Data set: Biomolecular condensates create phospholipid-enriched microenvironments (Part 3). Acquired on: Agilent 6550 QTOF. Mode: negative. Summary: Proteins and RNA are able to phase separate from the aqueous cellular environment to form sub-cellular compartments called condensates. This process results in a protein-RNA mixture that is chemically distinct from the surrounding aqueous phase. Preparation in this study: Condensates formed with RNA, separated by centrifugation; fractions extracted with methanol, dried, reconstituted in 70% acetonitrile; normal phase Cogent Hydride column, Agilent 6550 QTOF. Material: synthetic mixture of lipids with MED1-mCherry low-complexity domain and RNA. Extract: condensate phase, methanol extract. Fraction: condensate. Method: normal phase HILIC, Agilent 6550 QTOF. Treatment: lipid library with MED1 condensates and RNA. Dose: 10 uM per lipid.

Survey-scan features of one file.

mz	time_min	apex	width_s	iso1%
182.997	3.35	4.2e4	9	-
496.267	3.35	4.1e4	20	-
788.358	3.35	4.0e4	18	-
253.038	3.37	4.8e4	14	-
238.038	3.38	4.1e4	8	-
227.202	3.40	2.3e4	18	-
164.987	3.42	5.5e4	12	-
342.007	3.42	3.1e4	17	-
215.060	3.43	3.0e4	7	-
130.993	3.45	2.7e4	46	-
289.278	3.50	4.7e4	8	-
333.033	3.51	2.7e4	46	-
389.014	3.53	3.0e4	57	-
335.041	3.56	3.2e4	18	-
344.044	3.61	4.7e4	11	-
272.026	3.61	3.2e4	7	-
397.171	3.70	3.2e4	5	-
261.137	3.71	3.9e4	19	-
289.275	3.88	5.2e4	19	-
130.993	3.98	2.5e4	7	-
114.934	4.04	5.6e4	26	-
261.114	4.11	3.7e4	11	-
158.106	4.11	2.9e4	63	-
289.274	4.23	5.1e4	5	-
491.043	4.23	4.1e4	81	-
162.983	4.24	4.5e4	349	-
146.041	4.26	3.1e4	63	-
118.993	4.36	3.2e4	190	-
486.139	4.64	3.5e4	12	-
187.072	4.69	4.0e4	158	-
261.113	4.72	3.0e4	17	-
158.939	4.72	2.5e4	9	-
393.011	4.85	2.7e4	40	-
232.980	4.87	3.3e4	25	-
138.986	4.89	4.0e4	49	-
168.989	4.89	2.6e4	27	-
130.945	4.90	2.5e4	7	-
185.022	5.00	4.1e4	10	-
157.123	5.00	2.5e4	10	-
94.981	5.13	3.1e4	16	-
188.983	5.15	4.1e4	303	-
289.271	5.18	4.6e4	8	-
199.171	5.28	2.4e4	7	-
289.413	5.33	2.7e4	9	-
1034.629	5.35	2.9e4	12	-
1006.597	5.40	5.2e4	24	58
742.538	5.40	4.4e4	21	-
256.236	5.47	3.2e4	119	-
128.035	5.47	3.1e4	14	-
980.581	5.50	3.9e4	17	-
241.217	5.53	3.0e4	89	-
80.965	5.55	3.1e4	12	-
171.139	5.55	2.2e4	10	-
290.099	5.63	3.4e4	179	-
170.991	5.68	3.0e4	66	-
114.934	5.81	3.1e4	38	-
72.993	5.86	2.3e4	9	-
100.934	5.88	2.4e4	15	-
94.981	6.08	5.3e4	27	-
170.082	6.18	4.1e4	162	-
60.017	6.29	2.6e4	14	-
128.035	6.31	3.1e4	10	-
336.050	6.41	3.1e4	11	-
100.934	6.51	2.7e4	27	-
185.082	6.61	2.6e4	28	-
60.017	6.62	2.5e4	18	-
289.279	7.02	5.0e4	9	-
117.030	7.15	3.9e4	13	-
649.118	7.15	3.6e4	12	-
73.040	7.19	2.5e4	5	-
744.368	7.32	5.0e4	9	-
325.107	7.32	3.8e4	10	-
317.100	7.47	4.7e4	12	-
215.065	7.50	2.5e4	23	-
919.227	7.52	5.5e4	53	-
127.076	7.52	4.3e4	12	-
164.072	7.52	2.9e4	4	-
333.038	7.53	4.4e4	77	-
661.328	7.53	2.6e4	4	-
393.012	7.53	2.3e4	18	-
152.987	7.60	3.8e4	10	-
473.033	7.60	3.0e4	55	-
146.010	7.62	4.1e4	13	-
551.065	7.62	3.8e4	8	-
289.267	7.63	3.7e4	9	-
941.209	7.65	2.4e4	25	-
187.063	7.68	5.4e4	17	-
143.073	7.68	3.1e4	10	-
344.998	7.68	2.5e4	50	-
182.997	7.70	3.5e4	11	-
352.050	7.72	3.1e4	54	-
370.059	7.72	2.5e4	36	-
409.235	7.73	3.0e4	17	-
701.326	7.73	2.6e4	11	-
522.034	7.77	4.4e4	9	-
203.056	7.77	3.9e4	30	-
705.354	7.77	2.8e4	6	-
248.081	7.78	5.0e4	39	-
625.148	7.78	2.9e4	7	-
174.938	7.78	2.6e4	24	-
149.009	7.82	2.5e4	6	-
189.040	7.87	4.5e4	29	-
203.105	7.87	3.5e4	22	-
188.020	7.87	3.5e4	18	-
153.023	7.90	5.5e4	12	-
136.993	7.90	3.1e4	9	-
509.069	7.90	2.7e4	6	-
627.137	7.91	3.7e4	55	-
187.025	7.91	2.3e4	12	-
201.040	7.93	2.6e4	13	-
130.088	7.95	4.1e4	8	-
174.953	7.96	2.5e4	18	-
195.906	7.96	2.5e4	51	-
221.081	7.96	2.4e4	13	-
72.993	7.96	2.2e4	46	-
252.015	8.00	4.2e4	77	-
237.007	8.00	3.3e4	5	-
205.034	8.00	2.1e4	21	-
344.039	8.01	3.9e4	76	-
257.015	8.03	2.4e4	5	-
177.041	8.06	3.2e4	29	-
130.052	8.06	2.9e4	15	-
181.026	8.06	2.1e4	8	-
236.078	8.06	1.9e4	4	-
156.030	8.08	2.4e4	21	-
174.948	8.11	2.6e4	7	-
199.002	8.15	4.2e4	8	-
44.997	8.15	2.6e4	43	-
130.088	8.16	2.4e4	8	-
182.996	8.16	1.8e4	10	-
329.037	8.16	1.6e4	11	-
941.209	8.16	1.5e4	7	-
173.046	8.18	4.8e4	8	-
190.072	8.18	2.6e4	11	-
295.030	8.18	2.2e4	9	-
190.015	8.20	1.7e4	9	-
309.001	8.20	1.6e4	32	-
380.254	8.20	1.3e4	31	-
708.082	8.20	1.3e4	29	-
314.967	8.23	5.2e4	11	-
163.025	8.23	4.7e4	41	-
60.017	8.23	4.3e4	118	-
80.965	8.23	3.6e4	9	-
71.014	8.23	1.7e4	9	-
314.925	8.23	1.5e4	8	-
187.025	8.23	1.4e4	5	-
267.053	8.23	1.3e4	5	-
141.017	8.24	3.8e4	78	-
174.953	8.24	2.6e4	11	-
240.019	8.24	2.6e4	10	-
328.986	8.24	1.8e4	9	-
264.966	8.24	1.6e4	5	-
170.992	8.26	2.5e4	48	-
293.946	8.26	2.1e4	35	-
401.301	8.26	1.5e4	7	-
680.450	8.28	1.1e4	5	-
94.981	8.29	2.7e4	58	-
210.973	8.29	2.3e4	13	-
165.022	8.29	2.3e4	28	-
73.030	8.29	2.1e4	10	-
350.914	8.29	1.5e4	15	-
255.087	8.29	1.1e4	4	-
138.985	8.31	4.1e4	106	-
370.868	8.31	3.2e4	20	-
189.077	8.31	2.6e4	9	-
483.135	8.31	1.7e4	13	-
220.940	8.31	1.6e4	9	-
290.952	8.31	1.5e4	9	-
285.005	8.31	1.2e4	30	-
241.009	8.31	1.1e4	10	-
229.108	8.31	1.1e4	4	-
293.891	8.33	3.8e4	49	-
287.953	8.33	3.6e4	13	-
336.898	8.33	3.5e4	29	-
294.890	8.33	3.1e4	39	-
60.993	8.33	2.8e4	15	-
251.007	8.33	2.1e4	9	-
419.033	8.33	1.6e4	19	-
208.935	8.33	1.5e4	6	-
129.019	8.33	1.3e4	17	-
434.860	8.33	1.2e4	14	-
180.991	8.33	1.2e4	29	-
146.989	8.33	1.2e4	23	-
264.067	8.33	1.2e4	4	-
243.027	8.34	3.7e4	9	-
154.948	8.34	2.6e4	61	-
239.022	8.34	2.1e4	11	-
204.016	8.34	2.0e4	8	-
539.850	8.34	2.0e4	10	67
267.013	8.34	1.9e4	32	-
175.062	8.34	1.5e4	6	-
258.921	8.34	1.3e4	26	-
848.637	8.36	2.5e4	13	53
220.989	8.36	2.1e4	50	-
598.802	8.36	1.6e4	10	85
217.046	8.36	1.6e4	11	-
1046.625	8.36	1.6e4	10	-
226.011	8.36	1.1e4	9	-
194.960	8.38	3.6e4	10	-
250.004	8.38	1.7e4	19	-
